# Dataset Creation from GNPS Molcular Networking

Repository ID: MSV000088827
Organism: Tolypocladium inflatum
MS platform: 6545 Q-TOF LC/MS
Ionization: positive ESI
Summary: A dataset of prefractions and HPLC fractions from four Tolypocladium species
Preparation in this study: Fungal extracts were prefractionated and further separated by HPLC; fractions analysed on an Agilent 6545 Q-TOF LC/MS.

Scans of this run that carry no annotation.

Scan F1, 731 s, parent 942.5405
n | m/z (Th) | RelativeIntensity
1 | 67.0545 | 5
2 | 86.0972 | 42
3 | 87.1002 | 5
4 | 109.1020 | 7
5 | 146.9823 | 100
6 | 149.1324 | 9
7 | 248.2455 | 5
8 | 601.5200 | 16
9 | 602.5240 | 8
10 | 623.5106 | 12

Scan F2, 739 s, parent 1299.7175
n | m/z (Th) | RelativeIntensity
1 | 422.1067 | 2
2 | 487.1868 | 3
3 | 554.5150 | 14
4 | 584.1618 | 2
5 | 746.2142 | 14
6 | 814.5370 | 4
7 | 975.6097 | 2
8 | 976.6227 | 3
9 | 1137.6599 | 3
10 | 1299.7203 | 100

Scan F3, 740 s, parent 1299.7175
n | m/z (Th) | RelativeIntensity
1 | 105.0432 | 2
2 | 162.0769 | 6
3 | 422.1046 | 6
4 | 554.5133 | 9
5 | 555.5167 | 3
6 | 584.1597 | 5
7 | 746.2115 | 3
8 | 747.2151 | 3
9 | 1137.6550 | 4
10 | 1299.7197 | 100

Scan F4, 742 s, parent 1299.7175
n | m/z (Th) | RelativeIntensity
1 | 98.0590 | 11
2 | 205.0918 | 4
3 | 324.1296 | 6
4 | 422.1111 | 4
5 | 530.1225 | 7
6 | 554.5121 | 15
7 | 584.1645 | 10
8 | 746.2069 | 10
9 | 1282.7125 | 4
10 | 1299.7169 | 100

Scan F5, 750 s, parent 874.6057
n | m/z (Th) | RelativeIntensity
1 | 89.0610 | 9
2 | 120.0818 | 6
3 | 161.1075 | 100
4 | 161.1318 | 7
5 | 162.1110 | 10
6 | 184.0737 | 8
7 | 317.2465 | 13
8 | 318.2484 | 6
9 | 573.4879 | 43
10 | 574.4894 | 14

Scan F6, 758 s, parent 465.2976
n | m/z (Th) | RelativeIntensity
1 | 57.0709 | 2
2 | 73.0274 | 2
3 | 85.1008 | 2
4 | 89.0591 | 5
5 | 133.0865 | 2
6 | 171.0827 | 2
7 | 175.1225 | 13
8 | 184.0737 | 29
9 | 265.2541 | 2
10 | 465.3004 | 100

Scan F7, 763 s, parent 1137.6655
n | m/z (Th) | RelativeIntensity
1 | 162.0768 | 5
2 | 422.1066 | 3
3 | 554.5151 | 32
4 | 555.5170 | 13
5 | 556.5222 | 3
6 | 584.1614 | 6
7 | 814.5444 | 2
8 | 975.6137 | 4
9 | 976.6029 | 2
10 | 1137.6667 | 100

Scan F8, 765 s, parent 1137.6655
n | m/z (Th) | RelativeIntensity
1 | 85.0291 | 2
2 | 422.1054 | 3
3 | 554.5142 | 28
4 | 555.5176 | 4
5 | 556.5112 | 2
6 | 584.1583 | 9
7 | 585.1587 | 2
8 | 975.6094 | 2
9 | 1023.1641 | 2
10 | 1137.6631 | 100

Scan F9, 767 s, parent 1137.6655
n | m/z (Th) | RelativeIntensity
1 | 162.0760 | 4
2 | 252.2719 | 3
3 | 437.1353 | 3
4 | 554.5177 | 22
5 | 555.5179 | 10
6 | 555.5467 | 3
7 | 584.1601 | 8
8 | 817.5577 | 3
9 | 1127.3104 | 4
10 | 1137.6678 | 100

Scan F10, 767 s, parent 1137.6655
n | m/z (Th) | RelativeIntensity
1 | 60.0452 | 38
2 | 126.0544 | 11
3 | 162.0768 | 36
4 | 264.2700 | 10
5 | 282.2808 | 8
6 | 288.1068 | 5
7 | 300.2914 | 14
8 | 422.1030 | 11
9 | 554.5158 | 100
10 | 555.5183 | 52

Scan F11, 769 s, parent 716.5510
n | m/z (Th) | RelativeIntensity
1 | 87.0437 | 75
2 | 89.0581 | 58
3 | 133.0844 | 97
4 | 177.1105 | 33
5 | 184.0725 | 92
6 | 329.2672 | 43
7 | 339.2860 | 32
8 | 575.5083 | 38
9 | 699.5203 | 57
10 | 716.5465 | 100

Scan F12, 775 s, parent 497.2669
n | m/z (Th) | RelativeIntensity
1 | 57.0708 | 68
2 | 69.0697 | 65
3 | 86.0978 | 100
4 | 90.0630 | 57
5 | 98.9823 | 72
6 | 146.9873 | 23
7 | 157.0988 | 20
8 | 219.1172 | 25
9 | 251.0722 | 39
10 | 328.2092 | 28

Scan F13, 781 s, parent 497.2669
n | m/z (Th) | RelativeIntensity
1 | 189.1393 | 3
2 | 313.2746 | 10
3 | 314.2760 | 6
4 | 339.0563 | 3
5 | 355.2635 | 3
6 | 371.1987 | 19
7 | 372.2005 | 15
8 | 451.3194 | 3
9 | 469.2937 | 4
10 | 497.2677 | 100

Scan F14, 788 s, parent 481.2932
n | m/z (Th) | RelativeIntensity
1 | 79.0529 | 31
2 | 81.0684 | 39
3 | 86.0973 | 45
4 | 104.1049 | 27
5 | 126.0993 | 32
6 | 208.1691 | 30
7 | 240.2293 | 100
8 | 355.2224 | 77
9 | 356.2312 | 66
10 | 357.2426 | 54

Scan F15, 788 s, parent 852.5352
n | m/z (Th) | RelativeIntensity
1 | 86.0962 | 8
2 | 270.2791 | 5
3 | 278.9630 | 5
4 | 375.2561 | 7
5 | 575.5057 | 6
6 | 576.5017 | 7
7 | 793.4552 | 19
8 | 797.4881 | 5
9 | 807.5551 | 6
10 | 852.5372 | 100

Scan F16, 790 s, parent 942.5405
n | m/z (Th) | RelativeIntensity
1 | 330.1452 | 7
2 | 623.4995 | 6
3 | 747.4970 | 10
4 | 748.4935 | 6
5 | 806.5720 | 100
6 | 807.5748 | 74
7 | 808.5770 | 10
8 | 809.5864 | 10
9 | 821.1072 | 6
10 | 942.5429 | 72

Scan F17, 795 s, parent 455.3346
n | m/z (Th) | RelativeIntensity
1 | 57.0699 | 23
2 | 161.1081 | 30
3 | 175.1226 | 100
4 | 176.1456 | 16
5 | 184.8873 | 20
6 | 192.0887 | 17
7 | 197.8898 | 19
8 | 307.8189 | 17
9 | 356.0542 | 15
10 | 455.3358 | 31

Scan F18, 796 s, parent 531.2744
n | m/z (Th) | RelativeIntensity
1 | 111.0454 | 5
2 | 119.0860 | 100
3 | 120.0888 | 23
4 | 133.0650 | 10

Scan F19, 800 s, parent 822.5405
n | m/z (Th) | RelativeIntensity
1 | 57.0684 | 6
2 | 67.0530 | 5
3 | 86.0965 | 44
4 | 87.0993 | 12
5 | 162.9553 | 100
6 | 502.2394 | 5
7 | 566.2123 | 9
8 | 601.5196 | 6
9 | 763.4706 | 8
10 | 764.4711 | 13

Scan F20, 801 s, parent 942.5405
n | m/z (Th) | RelativeIntensity
1 | 623.4992 | 5
2 | 748.4926 | 5
3 | 806.5651 | 100
4 | 807.5690 | 56
5 | 808.5747 | 11
6 | 809.5826 | 6
7 | 942.5401 | 59

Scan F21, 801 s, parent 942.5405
n | m/z (Th) | RelativeIntensity
1 | 86.0977 | 27
2 | 146.9804 | 77
3 | 161.1047 | 10
4 | 623.4988 | 95
5 | 624.5065 | 40
6 | 747.4939 | 63
7 | 748.4938 | 22
8 | 806.5636 | 100
9 | 807.5690 | 75
10 | 808.5710 | 30

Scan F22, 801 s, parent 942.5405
n | m/z (Th) | RelativeIntensity
1 | 71.0866 | 6
2 | 86.0966 | 28
3 | 107.0829 | 5
4 | 123.1161 | 5
5 | 146.9815 | 100
6 | 467.2507 | 15
7 | 601.5149 | 5
8 | 602.5237 | 6
9 | 623.5015 | 11
10 | 624.5037 | 8

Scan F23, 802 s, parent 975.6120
n | m/z (Th) | RelativeIntensity
1 | 60.0431 | 7
2 | 252.2700 | 5
3 | 261.0326 | 4
4 | 422.1064 | 17
5 | 423.1088 | 3
6 | 536.5073 | 4
7 | 554.5145 | 72
8 | 555.5189 | 32
9 | 556.5205 | 6
10 | 975.6138 | 100

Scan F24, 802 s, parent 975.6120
n | m/z (Th) | RelativeIntensity
1 | 60.0443 | 13
2 | 162.0758 | 33
3 | 261.0352 | 7
4 | 282.2776 | 7
5 | 300.2907 | 5
6 | 422.1060 | 12
7 | 554.5158 | 100
8 | 555.5188 | 56
9 | 556.5222 | 9

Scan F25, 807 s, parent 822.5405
n | m/z (Th) | RelativeIntensity
1 | 86.0966 | 5
2 | 162.9533 | 3
3 | 175.0924 | 5
4 | 289.1721 | 3
5 | 502.2387 | 5
6 | 639.4764 | 5
7 | 763.4690 | 20
8 | 764.4664 | 12
9 | 782.4819 | 4
10 | 822.5416 | 100

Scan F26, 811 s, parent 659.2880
n | m/z (Th) | RelativeIntensity
1 | 67.0544 | 2
2 | 69.0704 | 2
3 | 86.0971 | 4
4 | 88.0486 | 3
5 | 89.0603 | 3
6 | 184.0710 | 2
7 | 325.1694 | 3
8 | 391.1643 | 4
9 | 392.1721 | 2
10 | 659.2883 | 100

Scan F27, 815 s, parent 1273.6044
n | m/z (Th) | RelativeIntensity
1 | 581.2465 | 9
2 | 637.3054 | 100
3 | 638.3069 | 34
4 | 1273.6042 | 49

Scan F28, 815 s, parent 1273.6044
n | m/z (Th) | RelativeIntensity
1 | 581.2430 | 33
2 | 582.2455 | 7
3 | 637.3069 | 100
4 | 638.3101 | 37
5 | 639.3088 | 7

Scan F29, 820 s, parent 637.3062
n | m/z (Th) | RelativeIntensity
1 | 57.0708 | 67
2 | 147.1160 | 28
3 | 184.0703 | 35
4 | 239.0450 | 59
5 | 337.0222 | 100
6 | 338.0253 | 39
7 | 393.0855 | 82
8 | 469.1185 | 40
9 | 525.1790 | 33
10 | 582.2436 | 52

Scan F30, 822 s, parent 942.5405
n | m/z (Th) | RelativeIntensity
1 | 135.1138 | 9
2 | 146.9816 | 10
3 | 217.1915 | 7
4 | 744.2589 | 6
5 | 747.4907 | 5
6 | 806.5670 | 100
7 | 807.5687 | 75
8 | 808.5779 | 20
9 | 809.5549 | 7
10 | 942.5425 | 50

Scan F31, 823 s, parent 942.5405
n | m/z (Th) | RelativeIntensity
1 | 86.0967 | 5
2 | 109.0986 | 7
3 | 747.4940 | 10
4 | 806.5262 | 6
5 | 806.5696 | 100
6 | 807.5698 | 47
7 | 808.5742 | 19
8 | 809.5782 | 5
9 | 878.0203 | 4
10 | 942.5405 | 42

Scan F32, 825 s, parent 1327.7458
n | m/z (Th) | RelativeIntensity
1 | 162.0770 | 3
2 | 582.5458 | 15
3 | 584.1501 | 3
4 | 706.0599 | 3
5 | 746.2109 | 17
6 | 747.2084 | 2
7 | 843.6000 | 2
8 | 1003.6320 | 2
9 | 1167.6938 | 2
10 | 1327.7466 | 100

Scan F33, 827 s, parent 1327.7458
n | m/z (Th) | RelativeIntensity
1 | 162.0749 | 7
2 | 468.1746 | 4
3 | 582.5464 | 13
4 | 583.5457 | 3
5 | 584.1586 | 5
6 | 746.2064 | 10
7 | 806.5602 | 3
8 | 1165.6890 | 2
9 | 1306.9729 | 2
10 | 1327.7531 | 100

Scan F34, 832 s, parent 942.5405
n | m/z (Th) | RelativeIntensity
1 | 413.9507 | 4
2 | 447.0776 | 7
3 | 623.4986 | 6
4 | 747.4906 | 12
5 | 806.5663 | 100
6 | 807.5717 | 42
7 | 808.5744 | 11
8 | 809.5646 | 9
9 | 942.5399 | 31

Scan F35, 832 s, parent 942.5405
n | m/z (Th) | RelativeIntensity
1 | 86.0972 | 59
2 | 146.9812 | 73
3 | 601.5142 | 22
4 | 623.5017 | 50
5 | 624.5051 | 34
6 | 747.4922 | 100
7 | 748.4963 | 49
8 | 806.5697 | 72
9 | 807.5723 | 67
10 | 808.5775 | 28

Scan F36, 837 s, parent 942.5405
n | m/z (Th) | RelativeIntensity
1 | 205.1039 | 5
2 | 599.5015 | 6
3 | 747.4853 | 11
4 | 793.0215 | 13
5 | 806.5645 | 100
6 | 807.0252 | 6
7 | 807.5720 | 62
8 | 808.5732 | 25
9 | 855.5529 | 6
10 | 942.5410 | 56

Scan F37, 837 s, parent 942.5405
n | m/z (Th) | RelativeIntensity
1 | 87.0446 | 24
2 | 95.0844 | 33
3 | 146.9814 | 81
4 | 230.0952 | 27
5 | 623.5028 | 61
6 | 747.4918 | 70
7 | 748.4977 | 100
8 | 806.5643 | 85
9 | 807.5690 | 79
10 | 809.5719 | 23

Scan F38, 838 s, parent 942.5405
n | m/z (Th) | RelativeIntensity
1 | 86.0984 | 75
2 | 87.1000 | 54
3 | 146.9834 | 100
4 | 147.1176 | 45
5 | 147.9840 | 35
6 | 163.1492 | 41
7 | 283.1208 | 49
8 | 465.2330 | 43
9 | 500.1134 | 38
10 | 602.5177 | 42

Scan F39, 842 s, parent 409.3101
n | m/z (Th) | RelativeIntensity
1 | 69.0703 | 100
2 | 70.0740 | 30
3 | 83.0865 | 40
4 | 159.1158 | 17
5 | 175.1122 | 30
6 | 185.1335 | 18
7 | 187.1121 | 65
8 | 267.1762 | 19
9 | 319.1955 | 43
10 | 409.3130 | 89

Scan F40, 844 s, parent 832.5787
n | m/z (Th) | RelativeIntensity
1 | 71.0723 | 5
2 | 86.0975 | 14
3 | 123.1165 | 4
4 | 146.9822 | 24
5 | 184.0739 | 100
6 | 185.0761 | 4
7 | 627.5349 | 6
8 | 649.5164 | 6
9 | 651.4568 | 9

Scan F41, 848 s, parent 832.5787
n | m/z (Th) | RelativeIntensity
1 | 60.0817 | 9
2 | 86.0967 | 28
3 | 125.0008 | 11
4 | 166.0623 | 5
5 | 184.0741 | 100
6 | 185.0766 | 7

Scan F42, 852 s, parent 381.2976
n | m/z (Th) | RelativeIntensity
1 | 71.0849 | 7
2 | 145.0512 | 5
3 | 266.1699 | 5
4 | 285.2222 | 2
5 | 367.1856 | 3
6 | 381.2950 | 100

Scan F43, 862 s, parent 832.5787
n | m/z (Th) | RelativeIntensity
1 | 86.0970 | 78
2 | 146.9809 | 61
3 | 184.0736 | 100
4 | 565.3868 | 71
5 | 635.4616 | 27
6 | 649.5135 | 19
7 | 650.5179 | 12
8 | 653.4749 | 48
9 | 689.3770 | 55
10 | 748.4510 | 35

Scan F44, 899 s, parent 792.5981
n | m/z (Th) | RelativeIntensity
1 | 184.0741 | 28
2 | 498.3779 | 18
3 | 756.5802 | 21
4 | 757.5773 | 17
5 | 758.5933 | 92
6 | 759.5914 | 40
7 | 774.5856 | 100
8 | 775.5900 | 85
9 | 776.5876 | 37
10 | 777.5961 | 13

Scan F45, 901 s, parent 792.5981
n | m/z (Th) | RelativeIntensity
1 | 184.0745 | 33
2 | 756.5792 | 11
3 | 757.5872 | 12
4 | 758.5959 | 41
5 | 759.5925 | 28
6 | 774.5920 | 100
7 | 775.5923 | 61
8 | 776.5928 | 28
9 | 777.6050 | 12
10 | 792.5969 | 19

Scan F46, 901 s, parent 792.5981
n | m/z (Th) | RelativeIntensity
1 | 72.0801 | 5
2 | 124.9986 | 5
3 | 144.1015 | 8
4 | 184.0735 | 100
5 | 236.1490 | 20
6 | 480.3674 | 10
7 | 498.3805 | 28
8 | 499.3847 | 16
9 | 512.3617 | 5
10 | 759.6017 | 8

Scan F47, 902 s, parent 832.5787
n | m/z (Th) | RelativeIntensity
1 | 86.0970 | 16
2 | 146.9808 | 10
3 | 184.0733 | 19
4 | 425.2886 | 8
5 | 525.3067 | 11
6 | 573.4836 | 23
7 | 649.5174 | 8
8 | 773.5126 | 35
9 | 777.4693 | 10
10 | 832.5823 | 100

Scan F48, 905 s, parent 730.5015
n | m/z (Th) | RelativeIntensity
1 | 264.1374 | 16
2 | 467.3751 | 17
3 | 507.4039 | 42
4 | 509.4067 | 16
5 | 549.4822 | 23
6 | 571.4720 | 19
7 | 589.4807 | 100
8 | 590.4846 | 87
9 | 630.4072 | 23
10 | 730.4971 | 78

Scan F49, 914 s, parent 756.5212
n | m/z (Th) | RelativeIntensity
1 | 184.0735 | 77
2 | 185.0765 | 4
3 | 533.4241 | 4
4 | 575.5056 | 100
5 | 615.4994 | 14
6 | 616.5031 | 10
7 | 756.5239 | 7

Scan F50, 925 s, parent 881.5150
n | m/z (Th) | RelativeIntensity
1 | 86.0969 | 11
2 | 133.1054 | 3
3 | 184.0743 | 4
4 | 271.2875 | 4
5 | 283.0196 | 46
6 | 284.0250 | 7
7 | 599.5055 | 6
8 | 600.5081 | 4
9 | 621.4832 | 5
10 | 881.5169 | 100

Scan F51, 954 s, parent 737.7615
n | m/z (Th) | RelativeIntensity
1 | 164.0074 | 8
2 | 369.3842 | 100
3 | 370.3888 | 26
4 | 599.5126 | 7

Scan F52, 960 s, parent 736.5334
n | m/z (Th) | RelativeIntensity
1 | 161.9921 | 2
2 | 164.0084 | 3
3 | 184.0748 | 2
4 | 185.0750 | 2
5 | 275.2397 | 2
6 | 595.4724 | 5
7 | 597.4915 | 2
8 | 623.9035 | 3
9 | 722.4863 | 2
10 | 736.5399 | 100

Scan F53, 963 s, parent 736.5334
n | m/z (Th) | RelativeIntensity
1 | 164.0073 | 3
2 | 275.2404 | 2
3 | 295.2803 | 1
4 | 306.2658 | 1
5 | 327.2355 | 2
6 | 475.3892 | 1
7 | 606.3200 | 1
8 | 697.4831 | 1
9 | 721.4084 | 1
10 | 736.5377 | 100

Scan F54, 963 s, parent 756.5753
n | m/z (Th) | RelativeIntensity
1 | 184.0742 | 41
2 | 575.5062 | 100
3 | 756.5788 | 36

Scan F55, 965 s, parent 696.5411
n | m/z (Th) | RelativeIntensity
1 | 60.0455 | 32
2 | 93.0713 | 32
3 | 97.0293 | 33
4 | 258.2414 | 32
5 | 262.2530 | 69
6 | 276.2709 | 57
7 | 516.4820 | 81
8 | 517.4828 | 42
9 | 534.4918 | 58
10 | 696.5467 | 100

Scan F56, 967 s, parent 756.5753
n | m/z (Th) | RelativeIntensity
1 | 184.0729 | 40
2 | 575.5036 | 100
3 | 756.5739 | 18

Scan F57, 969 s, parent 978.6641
n | m/z (Th) | RelativeIntensity
1 | 149.1353 | 3
2 | 259.1712 | 16
3 | 260.1711 | 6
4 | 261.1716 | 3
5 | 299.3112 | 4
6 | 783.6031 | 4
7 | 788.4706 | 3
8 | 879.7462 | 4
9 | 880.7695 | 3
10 | 978.6705 | 100

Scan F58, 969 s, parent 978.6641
n | m/z (Th) | RelativeIntensity
1 | 101.0597 | 22
2 | 107.0505 | 11
3 | 122.0849 | 22
4 | 218.1590 | 26
5 | 219.1743 | 29
6 | 259.1706 | 100
7 | 260.1751 | 50
8 | 291.1658 | 15
9 | 325.3291 | 17
10 | 803.4682 | 14

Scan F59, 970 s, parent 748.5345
n | m/z (Th) | RelativeIntensity
1 | 89.0611 | 2
2 | 115.0717 | 2
3 | 230.1532 | 2
4 | 335.7565 | 1
5 | 563.4985 | 1
6 | 605.5336 | 1
7 | 607.5430 | 1
8 | 607.5682 | 1
9 | 731.5989 | 1
10 | 748.5347 | 100

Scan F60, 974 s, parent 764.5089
n | m/z (Th) | RelativeIntensity
1 | 164.0083 | 12
2 | 184.0737 | 11
3 | 483.3902 | 2
4 | 492.3721 | 2
5 | 579.5180 | 3
6 | 625.5033 | 2
7 | 626.5153 | 2
8 | 686.0562 | 2
9 | 723.4887 | 6
10 | 764.5070 | 100
